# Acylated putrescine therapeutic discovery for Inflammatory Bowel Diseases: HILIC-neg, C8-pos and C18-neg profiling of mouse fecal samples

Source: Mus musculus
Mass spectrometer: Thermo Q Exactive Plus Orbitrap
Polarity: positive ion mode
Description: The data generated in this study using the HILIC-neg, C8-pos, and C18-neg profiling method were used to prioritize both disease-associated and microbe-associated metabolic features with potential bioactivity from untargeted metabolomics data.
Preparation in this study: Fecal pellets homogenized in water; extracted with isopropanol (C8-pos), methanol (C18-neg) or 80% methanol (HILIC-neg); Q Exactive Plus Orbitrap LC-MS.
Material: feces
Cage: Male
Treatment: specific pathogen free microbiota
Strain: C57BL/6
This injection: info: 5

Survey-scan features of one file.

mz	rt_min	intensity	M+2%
424.305	3.79	3.5e6	-
617.330	3.79	2.8e6	6
488.275	3.79	1.4e6	27
413.265	3.79	1.4e6	-
408.310	3.80	1.0e7	4
506.278	3.80	9.3e6	4
242.211	3.80	2.7e6	-
407.279	3.80	2.1e6	-
482.329	3.81	2.2e6	-
258.206	3.81	5.6e6	-
274.273	3.82	7.1e6	2
256.227	3.82	1.6e6	-
572.400	3.83	1.7e7	6
389.268	3.83	1.6e6	-
342.263	3.83	1.5e6	-
355.262	3.84	1.9e7	3
616.426	3.84	1.4e6	8
373.273	3.84	4.1e7	4
817.581	3.84	3.1e6	21
409.294	3.84	1.5e6	-
839.563	3.85	1.0e7	15
381.310	3.85	2.2e6	-
567.317	3.85	1.5e6	-
426.321	3.85	5.9e7	4
391.284	3.85	1.8e7	4
431.276	3.85	1.5e7	4
277.179	3.85	2.6e6	-
276.195	3.85	1.7e6	-
221.117	3.85	3.7e6	-
644.358	3.85	1.4e6	8
386.289	3.86	5.7e6	3
494.347	3.86	2.5e6	-
254.211	3.86	1.4e6	-
288.289	3.87	4.0e7	2
228.195	3.87	2.0e7	1
296.219	3.87	6.1e6	2
242.211	3.87	3.2e6	-
230.247	3.89	3.4e6	-
337.234	3.90	1.9e6	-
297.242	3.90	1.6e6	-
513.318	3.90	1.4e6	-
279.231	3.90	1.9e6	-
300.289	3.90	1.9e6	-
244.263	3.91	2.6e6	-
630.442	3.92	1.1e7	8
456.331	3.92	1.5e6	8
304.284	3.93	7.4e6	2
430.888	3.93	2.8e6	-
432.885	3.93	2.3e6	39
428.891	3.93	1.4e6	-
452.870	3.93	1.4e6	-
343.295	3.94	3.5e6	3
304.299	3.94	2.5e6	-
382.295	3.94	4.4e6	3
442.352	3.97	3.1e6	5
249.182	3.98	2.0e6	-
375.289	3.98	1.7e6	-
410.326	3.99	4.7e6	3
415.281	3.99	1.7e6	-
365.277	3.99	1.4e6	-
688.483	4.01	7.6e6	9
235.169	4.01	1.5e6	-
299.161	4.02	3.6e6	-
277.179	4.02	2.7e6	-
221.117	4.02	1.4e6	-
357.278	4.02	5.9e6	3
302.305	4.03	2.1e7	2
301.140	4.06	2.7e6	-
284.222	4.06	2.4e6	-
426.321	4.07	2.3e7	4
279.159	4.07	1.6e7	2
258.279	4.07	5.6e6	2
328.320	4.07	4.7e6	2
355.263	4.07	2.6e6	-
431.276	4.07	2.6e6	4
453.368	4.07	2.0e6	-
373.273	4.08	4.4e6	-
259.190	4.08	1.6e6	-
249.185	4.08	1.6e6	-
316.320	4.10	1.4e7	2
746.525	4.10	3.8e6	10
310.201	4.10	1.5e6	-
267.171	4.16	2.5e6	-
272.294	4.16	1.4e6	-
332.331	4.18	1.9e6	4
285.206	4.18	1.4e6	-
332.315	4.19	2.9e6	2
408.309	4.19	1.9e6	-
399.250	4.20	4.0e6	3
477.340	4.21	1.4e6	-
804.567	4.21	1.3e6	12
411.300	4.22	2.4e6	-
295.226	4.22	6.1e6	2
317.208	4.22	1.5e6	-
318.300	4.23	3.8e6	2
277.216	4.23	3.2e6	-
297.203	4.23	4.7e6	2
354.336	4.25	2.1e6	4
300.289	4.27	4.2e6	2
322.271	4.27	3.0e6	2
282.279	4.27	2.1e6	-
330.209	4.27	2.7e6	5
279.231	4.32	5.4e6	-
395.276	4.32	4.7e6	-
440.321	4.32	2.1e6	-
355.284	4.32	1.6e6	-
304.248	4.33	2.3e6	-
330.336	4.33	5.5e7	2
255.231	4.34	1.5e6	-
506.361	4.34	1.3e6	-
484.348	4.34	1.4e6	-
501.354	4.38	1.4e6	-
302.305	4.39	3.8e6	-
324.287	4.39	2.0e6	-
286.310	4.40	7.8e6	2
300.289	4.41	2.7e6	3
322.271	4.41	2.7e6	-
357.278	4.44	2.6e7	3
415.281	4.44	7.1e6	4
375.289	4.44	3.1e6	4
424.341	4.44	2.8e6	5
410.326	4.45	4.5e7	4
785.591	4.45	3.7e6	17
807.573	4.45	3.3e6	17
297.242	4.45	2.7e6	-
319.224	4.45	2.0e6	-
321.239	4.47	3.7e6	2
263.237	4.47	1.6e6	-
281.247	4.47	6.6e6	2
299.258	4.48	2.7e6	-
356.352	4.49	8.7e6	-
590.426	4.51	2.9e6	8
326.269	4.51	2.1e6	-
546.400	4.52	6.7e6	7
228.232	4.52	1.4e6	-
458.347	4.52	1.6e7	5
414.321	4.52	1.4e7	4
502.373	4.52	1.2e7	6
370.295	4.52	9.7e6	4
397.294	4.53	2.0e6	-
344.225	4.54	1.9e6	-
394.329	4.55	1.3e6	-
313.273	4.55	3.3e6	3
312.326	4.56	1.4e6	-
236.071	4.59	8.5e6	-
251.046	4.62	1.3e6	-
375.250	4.67	6.3e6	3
467.313	4.67	5.3e6	5
538.317	4.67	2.4e6	-
341.208	4.67	1.9e6	-
427.320	4.67	1.7e6	-
353.268	4.67	4.0e6	-
627.480	4.68	9.1e6	9
286.245	4.68	4.4e6	-
303.253	4.69	3.5e7	2
320.279	4.69	6.2e6	-
325.234	4.69	6.2e7	2
285.242	4.69	2.5e7	-
334.295	4.69	1.7e6	-
346.275	4.69	1.7e6	-
520.339	4.70	9.7e6	5
283.263	4.71	1.5e7	2
323.255	4.71	4.5e6	4
265.252	4.71	4.1e6	2
424.363	4.71	3.5e6	-
468.389	4.71	3.2e6	6
318.300	4.71	2.6e6	2
380.337	4.72	1.7e6	-
502.316	4.76	4.7e7	6
485.289	4.76	2.3e7	6
516.332	4.76	6.0e6	6
543.343	4.76	5.3e6	7
507.271	4.76	3.7e6	7
528.312	4.76	1.6e6	7
512.415	4.77	1.9e6	-
358.368	4.80	1.0e7	3
352.321	4.86	3.5e6	3
374.303	4.86	1.7e6	3
518.321	4.87	3.4e6	-
496.339	4.87	3.4e7	5
324.289	4.88	8.9e6	-
346.271	4.88	4.1e6	-
454.292	4.89	1.4e6	4
339.250	4.95	4.1e6	-
420.331	4.96	3.9e6	-
393.239	4.96	3.5e6	7
317.268	4.96	3.3e6	3
299.258	4.96	2.1e6	-
412.322	4.97	1.9e6	-
377.266	4.97	1.0e8	3
355.284	4.97	6.9e7	3
372.311	4.97	3.0e7	3
263.237	4.97	2.4e7	2
337.273	4.97	2.2e7	3
245.226	4.97	6.5e6	2
386.326	4.97	5.9e6	3
398.306	4.97	3.2e6	3
739.528	4.97	3.0e6	-
336.326	4.97	2.6e6	3
734.573	4.97	1.6e6	16
482.404	4.99	1.7e6	-
438.378	4.99	2.0e6	-
394.352	4.99	1.5e6	-
300.289	5.04	1.6e6	-
522.355	5.05	1.2e7	6
301.213	5.07	1.9e6	-
296.258	5.07	6.1e6	2
256.263	5.08	4.2e7	1
278.245	5.08	5.7e6	2
455.334	5.10	4.9e6	4
236.071	5.12	6.7e6	-
532.336	5.15	3.7e6	5
471.344	5.15	2.6e6	5
510.355	5.16	4.7e7	5
566.348	5.16	2.6e6	5
362.326	5.18	9.1e6	-
480.344	5.18	4.0e6	-
388.322	5.19	4.1e6	-
374.306	5.20	7.8e6	-
373.310	5.20	2.3e6	-
727.598	5.20	2.0e6	-
687.576	5.20	1.7e7	5
353.247	5.20	1.5e6	-
429.252	5.21	1.5e6	-
686.573	5.21	3.9e7	-
438.297	5.21	4.1e6	-
415.236	5.21	2.9e6	-
326.306	5.23	2.9e6	-
746.516	5.23	2.3e6	-
257.247	5.24	3.2e7	-
680.534	5.24	6.0e6	-
332.266	5.24	3.1e6	-
331.284	5.24	2.1e9	2
313.273	5.24	1.1e9	2
348.310	5.24	6.5e8	3
353.265	5.24	3.2e8	3
683.542	5.24	1.4e8	10
239.237	5.24	7.6e7	-
221.226	5.24	1.0e7	-
271.263	5.24	9.4e6	-
690.531	5.24	7.1e6	-
759.528	5.24	1.6e6	-
691.528	5.25	2.9e7	9
515.396	5.25	9.5e6	-
369.239	5.25	6.2e6	-
713.510	5.25	5.7e6	-
654.331	5.25	2.8e6	-
1043.789	5.25	1.4e6	-
745.512	5.25	5.6e6	-
258.250	5.25	5.5e6	-
241.243	5.26	1.3e6	-
651.534	5.26	1.9e6	-
494.368	5.26	1.4e6	-
685.576	5.27	1.0e7	-
282.278	5.27	1.6e6	-
712.513	5.28	1.9e6	-
363.329	5.29	2.0e6	-
727.599	5.29	2.0e6	-
388.322	5.31	3.8e6	-
712.589	5.33	4.1e6	12
709.559	5.33	7.1e6	11
357.299	5.33	4.8e7	3
374.326	5.33	8.5e6	4
247.242	5.33	1.4e6	-
339.289	5.34	1.6e7	3
265.252	5.34	6.9e6	3
388.341	5.35	1.5e6	-
379.281	5.35	2.3e7	3
346.274	5.36	8.9e6	-
718.547	5.36	1.4e6	-
717.544	5.37	4.1e6	-
322.274	5.37	8.5e6	2
464.313	5.37	1.9e6	-
351.229	5.37	1.4e6	-
379.263	5.38	3.3e6	-
943.714	5.39	1.4e6	15
303.229	5.40	5.7e6	3
599.434	5.40	5.4e6	9
327.229	5.40	3.5e6	-
319.194	5.40	3.0e6	4
621.416	5.40	2.9e6	-
298.274	5.40	9.9e6	2
325.211	5.40	7.1e6	2
605.451	5.40	2.4e6	10
363.252	5.42	8.8e6	3
524.371	5.44	2.9e7	5
546.352	5.45	3.7e6	-
482.324	5.45	4.3e6	5
408.308	5.53	6.3e6	3
417.368	5.54	1.8e6	4
367.281	5.55	2.0e7	3
345.300	5.55	9.0e6	-
362.326	5.55	4.2e6	3
485.360	5.55	3.5e6	6
327.289	5.55	3.3e6	3
427.357	5.58	3.6e6	6
445.367	5.59	3.0e6	6
550.386	5.60	1.6e6	-
256.263	5.62	2.9e6	-
551.434	5.62	2.4e6	7
301.211	5.62	1.9e6	-
363.181	5.62	1.4e6	-
329.245	5.62	1.7e6	-
324.289	5.64	2.6e6	-
226.180	5.64	2.1e6	-
401.341	5.65	1.9e6	-
483.365	5.66	1.5e6	-
441.333	5.66	1.5e6	5
236.071	5.66	6.9e6	5
242.211	5.66	2.4e6	-
228.195	5.67	9.6e6	1
337.271	5.67	4.2e6	-
408.308	5.67	5.4e6	4
339.286	5.67	4.4e6	3
244.190	5.67	2.8e6	-
417.368	5.67	2.3e6	3
317.304	5.67	1.7e6	-
497.377	5.69	1.4e6	-
567.582	5.70	1.7e6	9
284.294	5.70	5.7e7	2
306.276	5.70	8.2e6	2
315.337	5.70	1.9e6	-
338.341	5.70	1.6e6	4
384.347	5.70	1.4e6	3
519.359	5.71	1.4e6	5
589.564	5.71	1.4e6	9
594.379	5.74	1.6e6	7
327.227	5.78	3.6e6	2
603.465	5.79	2.5e6	8
625.447	5.79	2.0e6	7
321.209	5.79	1.8e6	-
407.293	5.80	2.9e6	-
402.338	5.82	1.0e7	-
449.284	5.82	1.5e6	-
416.353	5.83	4.2e6	-
783.662	5.83	2.0e6	-
466.329	5.83	4.5e6	-
468.344	5.84	1.9e6	-
310.310	5.84	7.1e6	-
769.573	5.85	3.9e6	-
398.274	5.85	1.4e6	-
744.642	5.86	3.7e6	-
311.313	5.86	1.5e6	-
1037.825	5.86	1.6e6	-
359.315	5.87	1.4e9	3
376.342	5.87	6.8e8	3
341.305	5.87	4.8e8	3
742.636	5.87	2.9e7	-
285.278	5.87	1.6e7	-
249.257	5.87	8.9e6	-
736.596	5.87	5.0e6	-
557.442	5.87	5.0e6	-
522.400	5.87	1.5e6	-
381.297	5.87	2.5e8	3
739.605	5.87	1.1e8	12
267.268	5.87	4.7e7	2
747.591	5.87	1.6e7	12
397.271	5.87	5.7e6	-
299.294	5.87	5.4e6	-
746.594	5.87	5.1e6	-
801.575	5.87	2.4e6	-
707.599	5.87	1.6e6	-
770.576	5.88	1.9e6	-
737.599	5.88	2.1e6	-
741.640	5.91	6.5e6	-
401.342	5.92	2.7e6	-
443.268	5.92	2.0e6	-
390.357	5.92	1.1e7	3
756.651	5.92	1.4e6	-
449.284	5.94	1.3e6	-
415.357	5.96	2.7e6	-
460.414	5.98	7.4e6	7
594.379	5.98	2.2e6	-
422.326	6.04	1.5e6	5
391.284	6.05	1.6e7	4
413.266	6.06	4.8e6	4
336.326	6.07	4.6e6	2
358.308	6.08	1.8e6	-
369.351	6.12	5.4e6	4
371.315	6.15	2.3e6	4
429.373	6.17	5.3e6	5
469.365	6.17	5.3e6	5
478.425	6.17	1.7e6	7
468.357	6.17	1.5e6	-
463.318	6.20	2.6e6	6
423.326	6.21	1.9e6	6
353.266	6.29	3.9e6	3
449.339	6.32	1.9e6	-
427.357	6.32	3.3e6	-
337.307	6.32	3.2e6	3
365.302	6.34	1.9e6	-
362.363	6.35	3.0e6	4
345.336	6.35	5.4e6	3
367.318	6.36	1.5e7	3
312.326	6.37	4.0e6	3
488.446	6.41	1.7e6	-
592.457	6.44	1.4e6	8
597.412	6.45	3.7e6	9
451.354	6.46	2.2e6	-
429.372	6.47	6.9e6	5
